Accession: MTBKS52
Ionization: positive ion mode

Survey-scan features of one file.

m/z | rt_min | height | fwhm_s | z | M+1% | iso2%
141.983 | 13.79 | 4.8e1 | 8 | - | - | -
290.611 | 13.79 | 1.0e1 | 4 | - | - | -
506.258 | 13.80 | 1.5e1 | 6 | - | - | -
125.970 | 13.80 | 1.3e1 | 11 | - | - | -
302.970 | 13.81 | 1.5e1 | 4 | - | - | -
101.508 | 13.82 | 1.1e1 | 8 | - | - | -
117.961 | 13.83 | 1.4e1 | 9 | - | - | -
137.965 | 13.83 | 1.3e1 | 4 | - | - | -
115.966 | 13.83 | 3.2e1 | 11 | - | - | -
145.956 | 13.84 | 2.4e1 | 14 | - | - | -
465.259 | 13.85 | 4.2e1 | 4 | - | - | -
243.882 | 13.86 | 3.6e1 | 4 | - | - | -
101.010 | 13.86 | 1.0e1 | 10 | - | - | -
140.997 | 13.87 | 4.2e1 | 5 | - | - | -
399.313 | 13.87 | 8.1e0 | 4 | - | - | -
241.885 | 13.88 | 1.9e1 | 5 | - | - | -
707.504 | 13.88 | 1.0e1 | 3 | - | - | -
422.378 | 13.88 | 1.0e1 | 4 | - | - | -
113.962 | 13.89 | 1.8e1 | 4 | - | - | -
142.990 | 13.90 | 2.7e1 | 6 | - | - | -
141.957 | 13.90 | 2.1e1 | 13 | - | - | -
158.960 | 13.90 | 1.8e1 | 12 | - | - | -
243.884 | 13.92 | 4.4e1 | 10 | - | - | -
117.958 | 13.92 | 1.7e1 | 5 | - | - | -
165.986 | 13.94 | 2.4e1 | 5 | - | - | -
355.280 | 13.94 | 1.4e1 | 5 | - | - | -
101.503 | 13.94 | 9.1e0 | 3 | - | - | -
286.921 | 13.97 | 8.1e0 | 3 | - | - | -
241.888 | 13.99 | 1.6e1 | 4 | - | - | -
144.974 | 14.00 | 1.0e1 | 5 | - | - | -
167.992 | 14.00 | 1.0e1 | 4 | - | - | -
417.237 | 14.01 | 9.1e0 | 10 | - | - | -
156.993 | 14.03 | 1.5e1 | 3 | - | - | -
165.986 | 14.04 | 1.8e1 | 4 | - | - | -
112.517 | 14.05 | 3.8e1 | 13 | - | - | -
286.909 | 14.05 | 1.1e1 | 6 | - | - | -
100.954 | 14.06 | 9.1e0 | 9 | - | - | -
487.354 | 14.07 | 1.3e1 | 2 | - | - | -
186.981 | 14.08 | 3.4e1 | 3 | - | - | -
142.993 | 14.08 | 1.9e1 | 3 | - | - | -
223.991 | 14.08 | 1.8e1 | 3 | - | - | -
145.956 | 14.09 | 2.5e1 | 11 | - | - | -
144.989 | 14.09 | 1.8e1 | 5 | - | - | -
399.298 | 14.10 | 2.2e1 | 4 | - | - | -
101.071 | 14.11 | 2.1e1 | 3 | - | - | -
158.964 | 14.11 | 2.0e1 | 6 | - | - | -
137.965 | 14.11 | 1.1e1 | 4 | - | - | -
156.987 | 14.11 | 1.4e1 | 5 | - | - | -
422.377 | 14.11 | 1.3e1 | 3 | - | - | -
564.535 | 14.11 | 1.1e1 | 4 | - | - | -
165.990 | 14.12 | 2.5e1 | 10 | - | - | -
114.013 | 14.12 | 8.6e0 | 6 | - | - | -
115.966 | 14.13 | 3.1e1 | 31 | - | - | -
538.537 | 14.13 | 1.0e1 | 3 | - | - | -
138.982 | 14.14 | 1.5e1 | 4 | - | - | -
110.018 | 14.15 | 2.1e1 | 21 | - | - | -
128.955 | 14.15 | 8.6e0 | 5 | - | - | -
182.961 | 14.16 | 3.1e1 | 6 | - | - | -
142.991 | 14.16 | 2.2e1 | 22 | - | - | -
100.958 | 14.16 | 1.1e1 | 7 | - | - | -
578.567 | 14.16 | 1.2e1 | 6 | - | - | -
466.422 | 14.17 | 1.1e1 | 4 | - | - | -
141.983 | 14.19 | 4.4e1 | 5 | - | - | -
101.968 | 14.19 | 9.1e0 | 4 | - | - | -
279.231 | 14.20 | 3.4e1 | 7 | - | - | -
245.880 | 14.20 | 2.4e1 | 3 | - | - | -
113.961 | 14.20 | 1.2e1 | 4 | - | - | -
102.128 | 14.20 | 8.6e0 | 4 | - | - | -
101.071 | 14.21 | 2.0e1 | 9 | - | - | -
443.323 | 14.21 | 1.8e1 | 6 | - | - | -
313.900 | 14.22 | 1.1e1 | 10 | - | - | -
284.914 | 14.22 | 2.5e1 | 13 | - | - | -
595.587 | 14.23 | 8.9e0 | 5 | - | - | -
452.409 | 14.24 | 8.1e0 | 5 | - | - | -
580.588 | 14.25 | 1.2e1 | 6 | - | - | -
245.880 | 14.26 | 2.8e1 | 6 | - | - | -
592.570 | 14.26 | 1.1e1 | 5 | - | - | -
284.918 | 14.27 | 2.6e1 | 3 | - | - | -
245.884 | 14.27 | 2.4e1 | 8 | - | - | -
165.993 | 14.27 | 2.3e1 | 4 | - | - | -
223.986 | 14.27 | 2.3e1 | 5 | - | - | -
590.551 | 14.27 | 1.1e1 | 3 | - | - | -
355.285 | 14.28 | 1.6e1 | 6 | - | - | -
154.972 | 14.28 | 1.1e1 | 4 | - | - | -
291.890 | 14.29 | 9.2e0 | 6 | - | - | -
293.891 | 14.29 | 9.1e0 | 4 | - | - | -
610.617 | 14.31 | 9.1e0 | 3 | - | - | -
524.521 | 14.31 | 9.0e0 | 5 | - | - | -
101.069 | 14.32 | 2.4e1 | 4 | - | - | -
540.548 | 14.32 | 1.1e1 | 8 | - | - | -
580.563 | 14.32 | 9.4e0 | 6 | - | - | -
927.235 | 14.32 | 9.1e0 | 4 | - | - | -
141.982 | 14.33 | 4.7e1 | 5 | - | - | -
284.911 | 14.33 | 2.1e1 | 5 | - | - | -
311.257 | 14.33 | 1.9e1 | 5 | - | - | -
156.993 | 14.33 | 1.3e1 | 14 | - | - | -
114.011 | 14.33 | 1.1e1 | 6 | - | - | -
273.164 | 14.33 | 8.1e0 | 7 | - | - | -
140.995 | 14.33 | 4.9e1 | 32 | - | - | -
165.989 | 14.33 | 1.9e1 | 5 | - | - | -
447.251 | 14.35 | 4.2e1 | 4 | - | - | -
448.267 | 14.35 | 9.8e0 | 5 | - | - | -
480.464 | 14.35 | 9.0e0 | 5 | - | - | -
156.988 | 14.36 | 1.2e1 | 5 | - | - | -
620.617 | 14.36 | 1.1e1 | 4 | - | - | -
576.559 | 14.36 | 9.6e0 | 2 | - | - | -
185.991 | 14.37 | 1.2e1 | 4 | - | - | -
566.561 | 14.37 | 1.1e1 | 4 | - | - | -
182.193 | 14.37 | 9.1e0 | 3 | - | - | -
182.965 | 14.38 | 3.7e1 | 33 | - | - | -
138.971 | 14.38 | 1.1e1 | 5 | - | - | -
141.959 | 14.38 | 2.2e1 | 7 | - | - | -
241.887 | 14.38 | 1.8e1 | 11 | - | - | -
182.960 | 14.38 | 1.8e1 | 5 | - | - | -
355.283 | 14.39 | 2.1e1 | 8 | - | - | -
592.572 | 14.39 | 9.1e0 | 6 | - | - | -
125.966 | 14.39 | 8.4e0 | 7 | - | - | -
605.570 | 14.40 | 1.2e1 | 5 | - | - | -
102.126 | 14.40 | 1.0e1 | 7 | - | - | -
618.607 | 14.40 | 9.1e0 | 5 | - | - | -
101.507 | 14.42 | 1.7e1 | 23 | - | - | -
466.428 | 14.42 | 1.5e1 | 4 | - | - | -
639.137 | 14.42 | 1.4e1 | 5 | - | - | -
140.961 | 14.42 | 9.4e0 | 6 | - | - | -
377.329 | 14.43 | 9.1e0 | 7 | - | - | -
505.252 | 14.44 | 4.2e1 | 2 | - | - | -
399.303 | 14.44 | 2.2e1 | 7 | - | - | -
480.451 | 14.44 | 1.4e1 | 12 | - | - | -
540.538 | 14.44 | 1.2e1 | 4 | - | - | -
566.567 | 14.45 | 1.4e1 | 5 | - | - | -
468.457 | 14.45 | 1.2e1 | 6 | - | - | -
492.459 | 14.45 | 1.0e1 | 3 | - | - | -
312.260 | 14.45 | 1.0e1 | 6 | - | - | -
115.966 | 14.46 | 3.3e1 | 4 | - | - | -
443.321 | 14.46 | 2.1e1 | 4 | - | - | -
244.887 | 14.46 | 1.5e1 | 12 | - | - | -
536.513 | 14.47 | 1.1e1 | 5 | - | - | -
524.518 | 14.47 | 1.0e1 | 5 | - | - | -
245.881 | 14.48 | 2.9e1 | 9 | - | - | -
284.916 | 14.49 | 3.0e1 | 12 | - | - | -
496.491 | 14.49 | 1.1e1 | 3 | - | - | -
156.988 | 14.49 | 1.0e1 | 4 | - | - | -
311.256 | 14.49 | 2.5e1 | 4 | - | - | -
578.562 | 14.49 | 1.7e1 | 9 | - | - | -
367.189 | 14.49 | 1.5e1 | 5 | - | - | -
624.612 | 14.50 | 8.5e0 | 4 | - | - | -
566.552 | 14.51 | 1.6e1 | 8 | - | - | -
271.093 | 14.52 | 1.5e1 | 9 | - | - | -
256.908 | 14.52 | 1.1e1 | 4 | - | - | -
496.397 | 14.52 | 9.1e0 | 6 | - | - | -
125.972 | 14.52 | 9.1e0 | 7 | - | - | -
630.586 | 14.52 | 9.1e0 | 11 | - | - | -
639.123 | 14.53 | 1.4e1 | 3 | - | - | -
538.517 | 14.53 | 1.3e1 | 4 | - | - | -
483.272 | 14.53 | 1.3e1 | 8 | - | - | -
552.560 | 14.53 | 1.1e1 | 2 | - | - | -
539.190 | 14.54 | 3.6e1 | 7 | - | - | -
100.012 | 14.54 | 2.4e1 | 47 | - | - | -
660.641 | 14.54 | 1.1e1 | 9 | - | - | -
490.430 | 14.54 | 1.1e1 | 3 | - | - | -
101.071 | 14.55 | 3.0e1 | 15 | - | - | -
158.968 | 14.55 | 1.4e1 | 12 | - | - | -
622.625 | 14.55 | 1.3e1 | 5 | - | - | -
290.609 | 14.55 | 1.1e1 | 5 | - | - | -
466.270 | 14.55 | 3.6e1 | 8 | - | - | -
532.485 | 14.55 | 1.6e1 | 7 | - | - | -
582.608 | 14.55 | 1.1e1 | 8 | - | - | -
301.141 | 14.55 | 9.1e0 | 5 | - | - | -
145.959 | 14.57 | 2.4e1 | 7 | - | - | -
530.474 | 14.57 | 8.1e0 | 4 | - | - | -
270.091 | 14.58 | 3.0e1 | 4 | - | - | -
548.513 | 14.58 | 1.2e1 | 6 | - | - | -
142.989 | 14.59 | 2.6e1 | 12 | - | - | -
568.584 | 14.59 | 1.7e1 | 3 | - | - | -
453.781 | 14.59 | 1.7e1 | 4 | - | - | -
537.189 | 14.59 | 1.1e1 | 4 | - | - | -
608.614 | 14.59 | 1.1e1 | 3 | - | - | -
674.664 | 14.59 | 9.1e0 | 2 | - | - | -
464.423 | 14.59 | 8.1e0 | 3 | - | - | -
284.911 | 14.60 | 2.5e1 | 7 | 1 | 28 | -
594.597 | 14.60 | 1.9e1 | 5 | - | - | -
546.499 | 14.60 | 1.3e1 | 3 | - | - | -
518.467 | 14.60 | 1.2e1 | 3 | - | - | -
492.440 | 14.60 | 1.1e1 | 3 | - | - | -
468.472 | 14.60 | 1.0e1 | 3 | - | - | -
607.609 | 14.60 | 1.0e1 | 3 | - | - | -
478.442 | 14.60 | 1.2e1 | 4 | - | - | -
117.962 | 14.61 | 1.0e1 | 9 | - | - | -
552.554 | 14.62 | 1.8e1 | 8 | - | - | -
144.986 | 14.62 | 1.7e1 | 12 | - | - | -
286.906 | 14.62 | 1.6e1 | 2 | - | - | -
245.881 | 14.63 | 3.7e1 | 7 | - | - | -
137.966 | 14.63 | 9.1e0 | 5 | - | - | -
494.472 | 14.64 | 2.3e1 | 5 | - | - | -
620.610 | 14.64 | 1.2e1 | 4 | - | - | -
564.547 | 14.65 | 2.2e1 | 6 | - | - | -
149.028 | 14.65 | 1.0e1 | 8 | - | - | -
256.262 | 14.66 | 4.7e1 | 5 | - | - | -
311.258 | 14.66 | 4.3e1 | 8 | - | - | -
507.266 | 14.66 | 1.8e1 | 5 | - | - | -
578.574 | 14.66 | 1.4e1 | 4 | - | - | -
466.263 | 14.67 | 3.3e1 | 7 | - | - | -
101.504 | 14.67 | 1.3e1 | 4 | - | - | -
641.128 | 14.67 | 1.2e1 | 4 | - | - | -
518.475 | 14.67 | 1.1e1 | 5 | - | - | -
100.954 | 14.67 | 8.1e0 | 6 | - | - | -
637.303 | 14.68 | 3.8e1 | 4 | - | - | -
270.096 | 14.68 | 3.2e1 | 4 | - | - | -
467.275 | 14.68 | 2.1e1 | 6 | - | - | -
566.558 | 14.68 | 1.9e1 | 6 | - | - | -
608.603 | 14.68 | 1.7e1 | 4 | - | - | -
113.961 | 14.68 | 9.9e0 | 5 | - | - | -
284.915 | 14.69 | 2.5e1 | 4 | - | - | -
508.481 | 14.69 | 1.5e1 | 6 | - | - | -
659.275 | 14.69 | 1.3e1 | 4 | - | - | -
686.659 | 14.69 | 1.1e1 | 4 | - | - | -
498.500 | 14.69 | 1.0e1 | 4 | - | - | -
504.459 | 14.70 | 1.2e1 | 4 | - | - | -
555.565 | 14.70 | 9.1e0 | 4 | - | - | -
506.259 | 14.71 | 3.3e1 | 18 | - | - | -
576.543 | 14.71 | 2.0e1 | 10 | - | - | -
413.285 | 14.71 | 1.8e1 | 6 | - | - | -
539.193 | 14.71 | 4.9e1 | 17 | 1 | 33 | 71
526.529 | 14.71 | 1.7e1 | 4 | - | - | -
628.554 | 14.71 | 1.4e1 | 3 | - | - | -
618.590 | 14.71 | 1.0e1 | 3 | - | - | -
291.608 | 14.71 | 8.5e0 | 4 | - | - | -
633.626 | 14.71 | 8.4e0 | 5 | - | - | -
578.557 | 14.72 | 2.9e1 | 5 | - | - | -
550.528 | 14.72 | 1.8e1 | 15 | - | - | -
622.633 | 14.72 | 1.5e1 | 5 | - | - | -
156.986 | 14.72 | 1.5e1 | 4 | - | - | -
715.200 | 14.72 | 1.2e1 | 4 | - | - | -
546.487 | 14.72 | 9.1e0 | 4 | - | - | -
101.070 | 14.73 | 2.4e1 | 8 | - | - | -
496.485 | 14.73 | 2.2e1 | 6 | - | - | -
524.514 | 14.73 | 1.8e1 | 7 | - | - | -
100.958 | 14.73 | 1.2e1 | 3 | - | - | -
448.254 | 14.74 | 3.1e1 | 12 | - | - | -
142.991 | 14.74 | 2.9e1 | 12 | - | - | -
507.273 | 14.74 | 2.6e1 | 5 | - | - | -
591.561 | 14.74 | 1.0e1 | 5 | - | - | -
468.452 | 14.75 | 1.4e1 | 10 | - | - | -
687.117 | 14.75 | 9.9e0 | 5 | - | - | -
558.496 | 14.75 | 9.1e0 | 5 | - | - | -
637.647 | 14.75 | 8.1e0 | 6 | - | - | -
466.255 | 14.76 | 3.0e1 | 6 | - | - | -
685.114 | 14.76 | 1.2e1 | 3 | - | - | -
562.520 | 14.77 | 1.7e1 | 4 | - | - | -
536.525 | 14.77 | 1.7e1 | 3 | - | - | -
648.643 | 14.77 | 1.3e1 | 6 | - | - | -
662.631 | 14.77 | 1.1e1 | 4 | - | - | -
506.249 | 14.77 | 2.1e1 | 4 | - | - | -
604.588 | 14.77 | 1.8e1 | 3 | - | - | -
496.495 | 14.77 | 1.5e1 | 6 | - | - | -
369.261 | 14.78 | 1.3e1 | 2 | - | - | -
590.559 | 14.79 | 1.9e1 | 9 | - | - | -
538.531 | 14.79 | 1.8e1 | 9 | - | - | -
291.886 | 14.79 | 1.6e1 | 5 | - | - | -
138.978 | 14.79 | 1.3e1 | 5 | - | - | -
526.541 | 14.79 | 1.2e1 | 4 | - | - | -
433.231 | 14.79 | 1.0e1 | 5 | - | - | -
541.197 | 14.80 | 3.7e1 | 6 | - | - | -
735.479 | 14.80 | 1.3e1 | 5 | - | - | -
624.625 | 14.80 | 1.3e1 | 5 | - | - | -
544.475 | 14.80 | 1.3e1 | 4 | - | - | -
313.273 | 14.81 | 4.8e1 | 7 | - | - | -
566.560 | 14.81 | 2.4e1 | 6 | - | - | -
467.273 | 14.81 | 2.1e1 | 2 | - | - | -
618.598 | 14.81 | 1.6e1 | 5 | - | - | -
553.543 | 14.81 | 1.1e1 | 5 | - | - | -
495.465 | 14.81 | 9.1e0 | 13 | - | - | -
466.269 | 14.82 | 2.8e1 | 5 | - | - | -
101.071 | 14.82 | 2.6e1 | 5 | - | - | -
634.626 | 14.82 | 2.1e1 | 4 | - | - | -
582.589 | 14.82 | 2.0e1 | 6 | - | - | -
606.603 | 14.82 | 1.8e1 | 4 | - | - | -
639.151 | 14.82 | 1.5e1 | 4 | - | - | -
641.103 | 14.82 | 1.2e1 | 5 | - | - | -
113.015 | 14.82 | 4.3e1 | 68 | - | - | -
549.505 | 14.83 | 9.1e0 | 3 | - | - | -
632.610 | 14.84 | 2.2e1 | 3 | - | - | -
602.549 | 14.84 | 2.1e1 | 6 | - | - | -
564.538 | 14.84 | 1.9e1 | 3 | - | - | -
518.483 | 14.84 | 1.4e1 | 5 | - | - | -
676.688 | 14.84 | 9.1e0 | 4 | - | - | -
241.884 | 14.85 | 2.8e1 | 8 | - | - | -
524.506 | 14.85 | 2.1e1 | 4 | - | - | -
540.545 | 14.85 | 1.7e1 | 6 | - | - | -
512.531 | 14.85 | 1.5e1 | 3 | - | - | -
313.910 | 14.85 | 1.4e1 | 4 | - | - | -
647.631 | 14.85 | 1.0e1 | 5 | - | - | -
551.524 | 14.85 | 9.1e0 | 4 | - | - | -
621.598 | 14.85 | 8.6e0 | 5 | - | - | -
622.623 | 14.87 | 2.6e1 | 3 | - | - | -
927.229 | 14.87 | 1.2e1 | 3 | - | - | -
457.314 | 14.87 | 9.1e0 | 7 | - | - | -
245.881 | 14.87 | 3.7e1 | 8 | - | - | -
496.485 | 14.87 | 2.0e1 | 4 | - | - | -
101.010 | 14.87 | 1.7e1 | 6 | - | - | -
282.284 | 14.88 | 3.1e1 | 5 | - | - | -
595.592 | 14.88 | 1.6e1 | 4 | - | - | -
539.537 | 14.88 | 1.3e1 | 8 | - | - | -
617.586 | 14.88 | 1.3e1 | 6 | - | - | -
282.279 | 14.89 | 3.2e1 | 6 | - | - | -
566.552 | 14.89 | 2.4e1 | 4 | - | - | -
508.270 | 14.89 | 1.8e1 | 5 | - | - | -
546.504 | 14.89 | 1.5e1 | 9 | - | - | -
484.483 | 14.89 | 1.2e1 | 4 | - | - | -
635.620 | 14.89 | 1.1e1 | 7 | - | - | -
735.483 | 14.89 | 9.1e0 | 5 | - | - | -
183.964 | 14.89 | 9.1e0 | 12 | - | - | -
578.567 | 14.90 | 2.4e1 | 9 | - | - | -
608.605 | 14.90 | 2.4e1 | 10 | - | - | -
562.527 | 14.90 | 2.3e1 | 11 | - | - | -
554.560 | 14.90 | 2.3e1 | 8 | - | - | -
632.604 | 14.90 | 2.2e1 | 4 | - | - | -
538.535 | 14.90 | 2.2e1 | 5 | - | - | -
492.454 | 14.90 | 1.7e1 | 12 | - | - | -
623.641 | 14.90 | 1.2e1 | 6 | - | - | -
644.613 | 14.90 | 1.2e1 | 8 | - | - | -
494.467 | 14.91 | 2.3e1 | 4 | - | - | -
574.544 | 14.91 | 2.2e1 | 8 | - | - | -
286.909 | 14.91 | 2.0e1 | 4 | - | - | -
618.596 | 14.91 | 2.0e1 | 2 | - | - | -
621.609 | 14.91 | 1.8e1 | 10 | - | - | -
670.608 | 14.91 | 1.6e1 | 3 | - | - | -
605.561 | 14.91 | 1.1e1 | 4 | - | - | -
452.425 | 14.91 | 1.1e1 | 4 | - | - | -
302.972 | 14.92 | 2.0e1 | 4 | - | - | -
527.238 | 14.92 | 1.6e1 | 8 | - | - | -
565.544 | 14.92 | 1.5e1 | 10 | - | - | -
647.618 | 14.92 | 1.2e1 | 7 | - | - | -
676.660 | 14.93 | 1.7e1 | 4 | - | - | -
540.539 | 14.93 | 1.6e1 | 6 | - | - | -
635.634 | 14.93 | 1.0e1 | 8 | - | - | -
313.269 | 14.93 | 4.4e1 | 7 | 1 | 23 | -
144.985 | 14.93 | 3.2e1 | 8 | - | - | -
270.094 | 14.93 | 2.8e1 | 8 | - | - | -
506.468 | 14.93 | 1.9e1 | 7 | - | - | -
149.028 | 14.93 | 1.2e1 | 5 | - | - | -
578.193 | 14.93 | 9.1e0 | 6 | - | - | -
284.913 | 14.94 | 4.0e1 | 14 | - | - | -
636.633 | 14.94 | 2.2e1 | 6 | - | - | -
532.483 | 14.94 | 1.9e1 | 13 | - | - | -
521.482 | 14.94 | 1.6e1 | 7 | - | - | -
678.687 | 14.94 | 1.4e1 | 6 | - | - | -
666.682 | 14.94 | 1.3e1 | 4 | - | - | -
686.521 | 14.94 | 1.2e1 | 8 | - | - | -
478.430 | 14.94 | 1.0e1 | 4 | - | - | -
441.293 | 14.94 | 1.0e1 | 5 | - | - | -
469.463 | 14.94 | 8.1e0 | 6 | - | - | -
539.186 | 14.95 | 4.6e1 | 13 | - | - | -
311.257 | 14.95 | 3.2e1 | 9 | - | - | -
596.601 | 14.95 | 2.6e1 | 6 | - | - | -
518.465 | 14.95 | 2.3e1 | 8 | - | - | -
138.976 | 14.95 | 2.0e1 | 5 | - | - | -
630.589 | 14.95 | 1.7e1 | 3 | - | - | -
497.494 | 14.95 | 1.3e1 | 6 | - | - | -
525.528 | 14.95 | 1.3e1 | 3 | - | - | -
672.642 | 14.95 | 1.3e1 | 3 | - | - | -
111.680 | 14.95 | 1.1e1 | 5 | - | - | -
580.587 | 14.96 | 3.1e1 | 6 | - | - | -
496.480 | 14.96 | 2.3e1 | 5 | - | - | -
574.532 | 14.96 | 1.9e1 | 4 | - | - | -
113.966 | 14.96 | 1.7e1 | 5 | - | - | -
638.658 | 14.96 | 1.6e1 | 5 | - | - | -
511.499 | 14.96 | 1.3e1 | 5 | - | - | -
102.125 | 14.96 | 1.1e1 | 3 | - | - | -
592.578 | 14.97 | 2.8e1 | 7 | - | - | -
582.599 | 14.97 | 2.5e1 | 4 | - | - | -
512.515 | 14.97 | 2.1e1 | 6 | - | - | -
628.556 | 14.97 | 1.9e1 | 3 | - | - | -
101.968 | 14.97 | 1.3e1 | 3 | - | - | -
767.457 | 14.97 | 1.0e1 | 5 | - | - | -
137.963 | 14.97 | 9.0e0 | 9 | - | - | -
156.990 | 14.98 | 2.8e1 | 5 | - | - | -
622.613 | 14.98 | 3.3e1 | 3 | - | - | -
508.486 | 14.98 | 2.9e1 | 16 | - | - | -
449.256 | 14.98 | 1.3e1 | 4 | - | - | -
586.528 | 14.98 | 1.2e1 | 8 | - | - | -
631.596 | 14.98 | 1.2e1 | 4 | - | - | -
653.673 | 14.98 | 9.1e0 | 5 | - | - | -
647.440 | 14.99 | 2.1e1 | 3 | - | - | -
256.917 | 14.99 | 2.0e1 | 14 | - | - | -
100.956 | 14.99 | 1.6e1 | 4 | - | - | -
113.516 | 14.99 | 1.3e1 | 7 | - | - | -
604.578 | 15.00 | 2.5e1 | 3 | - | - | -
603.407 | 15.00 | 2.2e1 | 4 | - | - | -
302.978 | 15.00 | 1.9e1 | 6 | - | - | -
413.271 | 15.00 | 1.8e1 | 7 | - | - | -
185.988 | 15.00 | 1.2e1 | 4 | - | - | -
178.990 | 15.00 | 1.1e1 | 9 | - | - | -
145.955 | 15.01 | 4.4e1 | 24 | - | - | -
541.192 | 15.01 | 3.9e1 | 15 | - | - | -
498.510 | 15.01 | 1.9e1 | 4 | - | - | -
551.540 | 15.01 | 1.7e1 | 7 | - | - | -
676.662 | 15.01 | 1.7e1 | 5 | - | - | -
302.975 | 15.01 | 1.6e1 | 6 | - | - | -
644.607 | 15.01 | 1.6e1 | 4 | - | - | -
